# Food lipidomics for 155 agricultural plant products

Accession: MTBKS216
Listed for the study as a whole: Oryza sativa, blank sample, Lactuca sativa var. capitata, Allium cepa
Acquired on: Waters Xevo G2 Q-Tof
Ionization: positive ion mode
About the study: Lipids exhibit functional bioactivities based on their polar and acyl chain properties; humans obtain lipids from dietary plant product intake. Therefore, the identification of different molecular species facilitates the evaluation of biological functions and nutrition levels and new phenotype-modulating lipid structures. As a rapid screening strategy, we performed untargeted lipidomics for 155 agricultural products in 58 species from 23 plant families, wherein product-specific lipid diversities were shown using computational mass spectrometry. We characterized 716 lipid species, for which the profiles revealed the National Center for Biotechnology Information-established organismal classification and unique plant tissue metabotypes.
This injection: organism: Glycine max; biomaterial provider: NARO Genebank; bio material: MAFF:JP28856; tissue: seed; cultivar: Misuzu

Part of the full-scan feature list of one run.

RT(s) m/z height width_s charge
599 958.265 1.6e3 7 -
599 940.826 8.9e2 18 -
601 1086.959 2.1e3 14 1
601 1006.902 6.8e2 10 -
603 923.802 6.6e2 11 -
603 894.773 6.1e2 20 -
605 949.814 1.7e3 14 -
605 987.882 1.0e3 14 -
607 994.887 1.9e3 10 -
607 279.159 1.3e3 34 1
609 1053.919 6.5e2 8 -
609 156.139 5.6e2 12 -
611 976.884 2.0e3 16 -
613 393.289 8.9e2 10 -
615 895.754 1.4e3 29 -
615 397.375 9.9e2 6 -
615 932.534 9.7e2 14 -
615 1154.020 6.9e2 11 -
615 690.497 6.9e2 24 -
615 930.825 6.6e2 14 -
617 188.955 1.1e3 25 -
617 1063.964 8.5e2 12 -
619 959.069 1.6e3 14 -
619 129.101 1.4e3 45 -
621 1088.974 1.4e3 9 -
623 965.840 2.1e3 12 -
623 1014.921 1.7e3 13 -
623 371.310 8.0e2 25 -
623 1031.916 6.6e2 9 -
623 309.230 5.6e2 20 -
624 399.342 1.1e3 23 -
624 211.132 7.5e2 17 -
624 1076.955 6.9e2 12 -
626 183.102 7.2e2 26 -
627 149.019 1.2e3 4 -
627 420.319 9.8e2 7 -
627 904.838 9.4e2 29 -
627 449.334 7.6e2 30 -
627 1059.936 5.6e2 11 -
628 1055.935 1.9e3 8 -
628 848.765 1.4e3 6 -
628 850.784 9.0e2 11 1
628 1114.994 8.9e2 11 -
628 444.394 6.7e2 11 -
630 1100.972 1.8e3 8 1
630 1058.962 1.2e3 9 -
630 428.371 9.4e2 13 -
630 1040.942 9.3e2 11 -
630 1041.917 5.9e2 9 -
632 392.285 1.8e3 47 -
632 951.828 1.7e3 12 1
632 279.161 1.2e3 15 -
632 171.149 9.5e2 37 -
632 871.759 6.0e2 14 -
634 897.752 9.5e2 28 -
635 1015.942 1.0e3 16 -
635 151.095 7.6e2 26 -
636 188.958 1.8e3 26 -
636 951.844 1.3e3 6 -
636 956.823 1.2e3 9 -
636 309.225 6.8e2 14 -
636 211.138 5.8e2 8 -
638 1005.911 1.4e3 11 -
638 227.128 1.1e3 83 -
638 903.799 9.8e2 10 -
638 1064.969 9.1e2 11 -
638 1181.040 5.9e2 12 -
640 1004.921 2.0e3 11 -
640 935.761 1.5e3 11 -
640 1051.962 1.3e3 6 -
640 190.957 1.1e3 29 -
640 934.665 9.9e2 6 -
641 977.924 1.6e3 13 -
641 848.753 7.7e2 8 -
641 950.857 7.1e2 11 -
641 429.373 6.6e2 18 -
643 1032.937 1.1e3 16 -
643 1017.947 7.2e2 9 -
643 1034.925 5.9e2 10 -
644 960.632 1.6e3 10 -
644 961.043 1.5e3 13 -
644 1090.979 1.2e3 17 -
646 961.744 1.9e3 10 -
646 1031.915 1.6e3 11 -
646 279.157 1.1e3 19 -
646 1044.954 7.8e2 12 1
646 129.099 7.6e2 11 -
646 1017.921 7.1e2 12 -
648 874.766 1.7e3 22 -
648 1004.943 1.4e3 8 -
648 228.198 1.4e3 28 -
648 195.123 7.9e2 34 -
648 850.771 5.6e2 21 -
650 988.777 7.9e2 8 -
651 690.503 7.4e2 24 -
652 185.117 7.4e2 20 -
652 848.782 5.7e2 15 -
654 1057.955 1.6e3 6 1
654 169.085 9.3e2 20 -
654 922.860 8.5e2 13 -
654 139.044 7.7e2 6 -
655 896.769 1.9e3 10 1
655 171.148 1.2e3 30 -
655 953.849 9.2e2 6 1
656 444.406 7.9e2 22 -
656 877.810 7.8e2 8 -
656 151.101 6.9e2 7 -
656 225.113 6.4e2 8 -
656 167.106 5.9e2 11 -
656 903.814 5.6e2 7 -
657 977.922 1.9e3 15 -
657 427.382 1.4e3 12 -
657 1016.926 1.0e3 10 -
658 995.841 1.3e3 12 -
658 211.132 9.7e2 15 -
658 205.085 8.6e2 21 -
658 235.148 5.6e2 6 -
659 188.960 1.0e3 8 -
659 195.117 7.7e2 9 -
660 979.854 2.3e3 10 -
660 1016.951 2.1e3 10 1
660 1053.952 2.1e3 7 -
660 279.159 1.8e3 29 -
660 899.771 1.1e3 17 -
660 1017.865 8.4e2 5 -
660 153.093 7.4e2 8 -
660 183.100 7.3e2 31 -
661 1017.919 1.7e3 9 -
661 1018.887 1.1e3 7 -
661 1033.862 5.6e2 5 -
662 996.855 7.4e2 9 -
663 280.157 6.0e2 6 -
664 251.185 2.0e3 43 -
665 1041.976 8.0e2 6 -
665 420.319 1.3e3 25 -
665 874.763 1.0e3 9 -
665 1042.958 7.8e2 9 1
665 1005.852 6.9e2 6 -
665 1006.880 6.0e2 8 -
667 1021.846 8.5e2 4 -
667 936.890 1.4e3 12 1
667 876.799 1.3e3 58 1
667 171.144 1.0e3 6 -
667 371.311 8.2e2 38 -
668 901.802 1.2e3 18 -
668 980.844 1.2e3 6 -
668 1006.951 1.1e3 2 -
668 271.149 9.2e2 7 -
668 894.728 8.6e2 6 -
668 429.367 6.3e2 8 -
668 870.741 5.7e2 5 -
669 1127.051 1.7e3 7 -
669 1078.983 1.1e3 10 1
669 102.092 8.8e2 5 -
669 309.220 5.8e2 12 -
669 199.172 5.7e2 12 -
670 896.767 2.0e3 9 -
670 897.763 1.9e3 8 -
670 1128.084 1.2e3 4 -
670 966.932 7.2e2 5 -
671 1032.938 1.3e3 4 1
671 1079.021 5.9e2 5 -
672 983.834 2.2e3 10 -
672 690.510 7.5e2 7 -
672 449.335 7.2e2 13 -
672 985.857 9.2e2 9 -
672 978.861 8.1e2 5 -
673 988.781 1.6e3 10 -
673 937.869 7.4e2 5 -
674 251.188 1.5e3 8 -
674 988.700 8.8e2 9 -
674 990.081 8.2e2 8 -
675 900.774 2.0e3 6 -
675 1105.005 1.3e3 9 -
675 183.106 9.1e2 14 -
675 211.134 7.0e2 12 -
675 1107.003 5.7e2 5 -
676 898.762 2.3e3 5 -
676 872.768 2.2e3 7 1
676 992.931 2.0e3 7 -
676 902.806 1.8e3 6 1
676 874.781 1.7e3 23 1
676 190.958 1.6e3 13 -
676 1059.959 1.5e3 8 1
676 894.754 1.3e3 17 -
676 989.701 1.2e3 7 -
676 1045.949 6.4e2 9 -
676 171.135 5.9e2 6 -
677 1026.942 9.4e2 7 -
677 1119.004 8.4e2 7 -
677 989.154 7.6e2 7 -
678 1105.024 7.6e2 6 -
679 873.785 1.1e3 3 -
679 227.131 8.0e2 21 -
679 420.316 7.5e2 5 -
679 213.106 6.2e2 4 -
679 237.169 6.1e2 4 -
679 714.525 6.1e2 14 -
680 897.765 1.7e3 8 -
680 903.819 9.2e2 10 -
